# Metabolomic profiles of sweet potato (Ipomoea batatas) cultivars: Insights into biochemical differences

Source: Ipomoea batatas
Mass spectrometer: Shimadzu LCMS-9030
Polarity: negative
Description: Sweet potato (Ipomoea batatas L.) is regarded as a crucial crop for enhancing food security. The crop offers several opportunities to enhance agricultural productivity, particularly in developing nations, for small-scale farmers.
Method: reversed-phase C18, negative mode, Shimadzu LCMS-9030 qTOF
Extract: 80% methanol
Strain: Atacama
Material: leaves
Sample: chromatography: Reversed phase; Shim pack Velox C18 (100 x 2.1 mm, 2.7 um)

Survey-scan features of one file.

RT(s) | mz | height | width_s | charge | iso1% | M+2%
398 | 560.2251 | 2.0e3 | 2 | 3 | 86 | -
398 | 549.8030 | 2.0e3 | 2 | - | - | -
398 | 625.2990 | 1.9e3 | 8 | - | - | -
398 | 560.6133 | 1.5e3 | 5 | - | - | -
398 | 562.0380 | 1.5e3 | 5 | 1 | 59 | -
398 | 501.1452 | 1.4e3 | 15 | - | - | -
398 | 594.9620 | 1.1e3 | 5 | - | - | -
398 | 559.9825 | 3.7e3 | 4 | - | - | -
398 | 560.9769 | 3.3e3 | 4 | 2 | 55 | -
398 | 594.0302 | 2.3e3 | 1 | - | - | -
398 | 577.8010 | 1.8e3 | 1 | - | - | -
398 | 561.8460 | 1.5e3 | 7 | 1 | 59 | -
398 | 561.5824 | 1.4e3 | 1 | - | - | -
398 | 562.0679 | 1.3e3 | 5 | - | - | -
398 | 550.9070 | 1.1e3 | 4 | - | - | -
399 | 560.8935 | 4.0e3 | 5 | - | - | -
399 | 560.1664 | 2.9e3 | 5 | 2 | 52 | -
399 | 559.7248 | 2.6e3 | 5 | 3 | 96 | -
399 | 277.1569 | 2.3e3 | 4 | - | - | -
399 | 593.1233 | 1.7e3 | 2 | - | - | -
399 | 550.8504 | 1.1e3 | 3 | - | - | -
399 | 559.6574 | 2.9e3 | 2 | - | - | -
399 | 130.9438 | 2.2e3 | 12 | - | - | -
399 | 515.3147 | 2.2e3 | 7 | 1 | 21 | -
399 | 958.5411 | 2.1e3 | 5 | - | - | -
399 | 561.9242 | 1.4e3 | 5 | - | - | -
399 | 499.2692 | 3.2e3 | 8 | 1 | 36 | -
399 | 560.0829 | 3.0e3 | 6 | - | - | -
399 | 559.8680 | 2.6e3 | 4 | - | - | -
399 | 578.0058 | 2.6e3 | 2 | - | - | -
399 | 560.2783 | 2.2e3 | 1 | 2 | 85 | -
399 | 511.2091 | 2.2e3 | 9 | - | - | -
399 | 596.2312 | 1.9e3 | 11 | - | - | -
399 | 562.1106 | 1.6e3 | 4 | - | - | -
399 | 577.9308 | 1.5e3 | 1 | - | - | -
399 | 562.4626 | 1.3e3 | 15 | - | - | -
399 | 561.4274 | 1.1e3 | 11 | - | - | -
399 | 593.9772 | 1.1e3 | 4 | - | - | -
399 | 608.2303 | 1.5e3 | 7 | 1 | 59 | -
399 | 729.2491 | 1.3e3 | 8 | - | - | -
400 | 593.1091 | 1.3e3 | 3 | - | - | -
400 | 957.5371 | 4.5e3 | 5 | - | - | -
400 | 612.2263 | 2.0e3 | 15 | - | - | -
400 | 507.2978 | 1.2e3 | 6 | - | - | -
400 | 773.3735 | 3.1e3 | 6 | - | - | -
400 | 792.3736 | 2.9e3 | 7 | - | - | -
400 | 551.8018 | 1.2e3 | 3 | - | - | -
400 | 550.7423 | 1.1e3 | 2 | - | - | -
400 | 727.3941 | 1.2e3 | 5 | - | - | -
400 | 594.8141 | 1.1e3 | 2 | - | - | -
400 | 577.1156 | 3.6e3 | 1 | 1 | 49 | -
400 | 577.2037 | 2.1e3 | 1 | - | - | -
400 | 594.3928 | 1.1e3 | 2 | - | - | -
401 | 577.1412 | 3.6e3 | 2 | - | - | -
401 | 759.3590 | 2.9e3 | 6 | - | - | -
401 | 551.1798 | 1.4e3 | 7 | - | - | -
401 | 778.3050 | 1.3e3 | 5 | 1 | 76 | -
401 | 843.3409 | 1.3e3 | 11 | - | - | -
401 | 559.1714 | 1.3e3 | 3 | - | - | -
401 | 541.2700 | 1.1e3 | 9 | - | - | -
401 | 353.0881 | 1.1e3 | 17 | - | - | -
401 | 697.3669 | 2.5e3 | 6 | 1 | 42 | -
401 | 796.3153 | 2.4e3 | 7 | - | - | -
401 | 560.0253 | 1.8e3 | 1 | - | - | -
401 | 560.4618 | 1.5e3 | 1 | - | - | -
401 | 561.1721 | 1.4e3 | 3 | - | - | -
402 | 519.2730 | 3.5e3 | 9 | - | - | -
402 | 825.4850 | 2.6e3 | 4 | 1 | 48 | -
402 | 740.3733 | 1.4e3 | 6 | 1 | 57 | -
402 | 415.1468 | 1.0e3 | 6 | - | - | -
402 | 724.0423 | 1.6e3 | 2 | - | - | -
402 | 948.5406 | 1.3e3 | 6 | - | - | -
402 | 777.3018 | 2.0e3 | 6 | - | - | -
402 | 293.2122 | 1.4e3 | 6 | - | - | -
402 | 559.2277 | 1.0e3 | 2 | - | - | -
402 | 334.2392 | 1.3e3 | 4 | - | - | -
402 | 635.2362 | 1.2e3 | 2 | - | - | -
403 | 781.3403 | 1.8e3 | 6 | - | - | -
403 | 561.0021 | 1.7e3 | 2 | - | - | -
403 | 567.1965 | 1.6e3 | 7 | - | - | -
403 | 578.1450 | 1.3e3 | 2 | - | - | -
403 | 797.3183 | 1.2e3 | 6 | - | - | -
403 | 989.5551 | 2.1e3 | 5 | 1 | 71 | -
403 | 420.2247 | 1.5e3 | 6 | - | - | -
403 | 760.3622 | 1.1e3 | 7 | - | - | -
403 | 325.2181 | 1.3e3 | 7 | 1 | 31 | -
403 | 630.3044 | 1.3e3 | 5 | - | - | -
403 | 660.2647 | 1.1e3 | 15 | - | - | -
403 | 531.1468 | 2.0e3 | 10 | - | - | -
403 | 961.5326 | 1.5e3 | 5 | - | - | -
403 | 627.2877 | 1.4e3 | 5 | - | - | -
403 | 864.4549 | 1.1e3 | 6 | - | - | -
403 | 587.2635 | 1.1e3 | 5 | - | - | -
404 | 535.3136 | 3.6e3 | 5 | 1 | 38 | -
404 | 863.4508 | 2.0e3 | 6 | - | - | -
404 | 542.2517 | 1.9e3 | 6 | - | - | -
404 | 544.2666 | 1.8e3 | 4 | - | - | -
404 | 478.2855 | 1.3e3 | 4 | - | - | -
404 | 312.1722 | 4.2e3 | 11 | - | - | -
404 | 952.4983 | 1.5e3 | 5 | 1 | 57 | -
404 | 559.9783 | 1.3e3 | 1 | - | - | -
404 | 951.4937 | 1.2e3 | 5 | - | - | -
404 | 723.5684 | 1.1e3 | 3 | - | - | -
404 | 577.2046 | 1.1e3 | 3 | - | - | -
405 | 767.3700 | 2.7e3 | 4 | 1 | 37 | -
405 | 771.3132 | 2.0e3 | 4 | 1 | 61 | -
405 | 434.2315 | 1.1e3 | 7 | - | - | -
405 | 379.1571 | 1.1e3 | 10 | - | - | -
405 | 785.3288 | 3.0e3 | 4 | 1 | 48 | -
405 | 751.3535 | 2.2e3 | 4 | 1 | 44 | -
405 | 629.2290 | 1.6e3 | 6 | 1 | 59 | -
405 | 515.2002 | 1.4e3 | 16 | - | - | -
405 | 193.0506 | 1.3e3 | 18 | - | - | -
406 | 654.3798 | 1.9e3 | 5 | - | - | -
406 | 595.2179 | 1.4e3 | 1 | - | - | -
406 | 595.4685 | 1.2e3 | 1 | - | - | -
406 | 659.2615 | 2.7e3 | 32 | - | - | -
406 | 595.7775 | 1.3e3 | 1 | 3 | 141 | -
406 | 596.0186 | 1.1e3 | 3 | - | - | -
406 | 543.1465 | 1.3e3 | 5 | 1 | 41 | -
406 | 576.2040 | 1.2e3 | 5 | - | - | -
406 | 581.0083 | 1.2e3 | 3 | - | - | -
407 | 695.3431 | 1.1e3 | 8 | - | - | -
407 | 580.8703 | 1.8e3 | 2 | 2 | 70 | -
407 | 597.5299 | 1.2e3 | 4 | 3 | 76 | -
407 | 596.2174 | 1.1e3 | 3 | - | - | -
407 | 596.4384 | 1.1e3 | 4 | - | - | -
407 | 580.1444 | 4.3e3 | 1 | - | - | -
407 | 579.9502 | 1.4e3 | 1 | - | - | -
407 | 596.9193 | 2.3e3 | 8 | - | - | -
407 | 679.2120 | 1.4e3 | 10 | 1 | 39 | -
407 | 580.7807 | 1.2e3 | 5 | - | - | -
408 | 596.9491 | 2.4e3 | 8 | 2 | 93 | -
408 | 596.7759 | 1.6e3 | 7 | - | - | -
408 | 580.7198 | 1.2e3 | 7 | - | - | -
408 | 579.9201 | 3.3e3 | 2 | - | - | -
408 | 580.0480 | 3.3e3 | 2 | - | - | -
408 | 597.0062 | 2.5e3 | 7 | 1 | 50 | -
408 | 596.0258 | 2.2e3 | 5 | - | - | -
408 | 595.8055 | 2.2e3 | 7 | 3 | 103 | -
408 | 279.1639 | 1.6e3 | 1 | - | - | -
408 | 595.5786 | 1.3e3 | 3 | - | - | -
408 | 580.8078 | 1.2e3 | 11 | - | - | -
408 | 580.1133 | 1.9e3 | 2 | 3 | 74 | -
408 | 596.3728 | 1.3e3 | 2 | - | - | -
408 | 595.6382 | 1.2e3 | 2 | - | - | -
408 | 579.8298 | 2.0e3 | 1 | - | - | -
408 | 581.1129 | 1.7e3 | 4 | 1 | 48 | 21
408 | 313.1678 | 1.5e3 | 10 | - | - | -
408 | 579.7045 | 1.4e3 | 2 | - | - | -
408 | 595.9225 | 2.3e3 | 8 | - | - | -
408 | 580.9230 | 2.0e3 | 9 | 1 | 57 | -
408 | 597.0679 | 1.8e3 | 9 | - | - | -
408 | 749.3958 | 1.7e3 | 9 | - | - | -
408 | 580.9804 | 1.6e3 | 2 | - | - | -
408 | 598.1029 | 1.1e3 | 5 | - | - | -
409 | 596.8333 | 2.2e3 | 8 | - | - | -
409 | 596.0578 | 2.2e3 | 6 | - | - | -
409 | 596.0022 | 1.6e3 | 4 | - | - | -
409 | 595.7720 | 1.6e3 | 6 | - | - | -
409 | 136.8915 | 1.6e3 | 11 | - | - | -
409 | 595.6808 | 1.6e3 | 8 | - | - | -
409 | 694.2106 | 1.4e3 | 8 | - | - | -
409 | 581.2282 | 1.1e3 | 4 | - | - | -
409 | 596.7443 | 2.1e3 | 7 | 1 | 30 | -
409 | 579.7883 | 1.7e3 | 3 | - | - | -
409 | 516.3266 | 1.5e3 | 5 | - | - | -
409 | 598.5395 | 1.0e3 | 9 | - | - | -
409 | 595.8606 | 2.1e3 | 2 | 3 | 138 | -
409 | 578.3206 | 1.4e3 | 4 | - | - | -
409 | 134.8944 | 4.4e3 | 12 | - | - | -
409 | 615.2483 | 2.8e3 | 6 | - | - | -
409 | 596.1700 | 2.6e3 | 5 | - | - | -
409 | 596.9798 | 2.4e3 | 7 | - | - | -
409 | 279.2330 | 2.2e3 | 6 | - | - | -
409 | 597.0344 | 2.0e3 | 9 | 1 | 61 | -
409 | 580.8407 | 1.8e3 | 7 | - | - | -
409 | 579.8786 | 1.5e3 | 2 | - | - | -
409 | 581.3790 | 1.4e3 | 6 | 1 | 49 | -
410 | 596.2295 | 2.3e3 | 2 | - | - | -
410 | 596.0842 | 1.9e3 | 7 | - | - | -
410 | 596.2529 | 1.7e3 | 5 | - | - | -
410 | 595.7147 | 1.5e3 | 7 | - | - | -
410 | 596.1110 | 1.2e3 | 2 | - | - | -
410 | 599.0436 | 1.2e3 | 4 | - | - | -
410 | 596.4875 | 1.2e3 | 6 | - | - | -
410 | 408.2762 | 1.2e3 | 4 | - | - | -
410 | 715.2546 | 3.5e3 | 10 | 1 | 37 | -
410 | 613.3004 | 3.4e3 | 6 | 1 | 36 | -
410 | 580.1640 | 2.9e3 | 2 | - | - | -
410 | 611.3210 | 2.0e3 | 5 | 1 | 47 | -
410 | 596.8045 | 2.0e3 | 4 | - | - | -
410 | 596.6860 | 1.2e3 | 3 | - | - | -
410 | 515.3237 | 4.1e3 | 5 | - | - | -
410 | 596.8667 | 1.9e3 | 8 | 2 | 57 | -
410 | 581.4107 | 1.3e3 | 11 | - | - | -
410 | 562.4784 | 1.3e3 | 1 | - | - | -
410 | 616.2512 | 1.1e3 | 6 | - | - | -
410 | 653.2492 | 2.2e3 | 9 | - | - | -
410 | 649.2746 | 1.9e3 | 11 | - | - | -
